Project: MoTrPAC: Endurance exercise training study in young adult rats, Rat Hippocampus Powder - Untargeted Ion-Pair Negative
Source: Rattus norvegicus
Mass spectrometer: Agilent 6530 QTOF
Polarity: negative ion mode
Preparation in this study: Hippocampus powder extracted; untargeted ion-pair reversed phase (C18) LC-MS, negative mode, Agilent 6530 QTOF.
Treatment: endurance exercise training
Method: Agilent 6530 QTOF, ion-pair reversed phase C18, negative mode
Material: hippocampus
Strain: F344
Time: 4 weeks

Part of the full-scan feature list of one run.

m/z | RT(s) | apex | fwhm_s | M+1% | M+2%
1095.023 | 1031 | 5.6e3 | 10 | 101 | -
1105.039 | 1031 | 2.9e3 | 9 | 112 | -
1137.511 | 1031 | 2.3e3 | 10 | 143 | -
766.561 | 1031 | 1.9e3 | 17 | - | -
978.916 | 1031 | 1.4e3 | 9 | - | -
835.549 | 1031 | 1.1e3 | 5 | - | -
1158.999 | 1032 | 4.5e3 | 10 | 78 | -
820.591 | 1032 | 1.7e3 | 11 | - | -
916.596 | 1032 | 1.4e3 | 9 | - | -
446.331 | 1033 | 5.4e3 | 7 | - | -
1116.023 | 1033 | 1.8e3 | 11 | - | -
494.329 | 1033 | 1.4e3 | 15 | - | -
821.630 | 1033 | 1.3e3 | 5 | - | -
873.563 | 1033 | 1.2e3 | 13 | - | -
409.312 | 1034 | 3.8e3 | 8 | 32 | -
819.552 | 1034 | 3.8e3 | 18 | - | -
898.612 | 1034 | 1.3e3 | 11 | - | -
766.551 | 1034 | 1.3e3 | 8 | - | -
854.579 | 1034 | 1.1e3 | 12 | - | -
472.346 | 1036 | 3.7e3 | 9 | 39 | -
763.567 | 1036 | 1.5e3 | 10 | - | -
860.565 | 1037 | 1.1e3 | 6 | - | -
863.489 | 1038 | 3.3e3 | 8 | - | -
863.563 | 1038 | 1.5e3 | 13 | - | -
780.517 | 1038 | 1.4e3 | 25 | - | -
1108.032 | 1038 | 1.2e3 | 10 | - | -
1076.537 | 1039 | 2.3e3 | 15 | 71 | -
838.570 | 1039 | 1.3e3 | 13 | - | -
817.577 | 1040 | 2.2e3 | 21 | - | -
873.573 | 1040 | 1.5e3 | 8 | - | -
427.322 | 1041 | 2.0e3 | 9 | - | -
1087.526 | 1041 | 1.2e3 | 10 | 68 | -
839.490 | 1043 | 4.7e3 | 8 | - | -
847.570 | 1043 | 1.5e3 | 7 | 60 | -
877.560 | 1044 | 1.6e3 | 24 | - | -
858.554 | 1045 | 1.2e3 | 21 | - | -
898.579 | 1046 | 2.0e3 | 7 | - | -
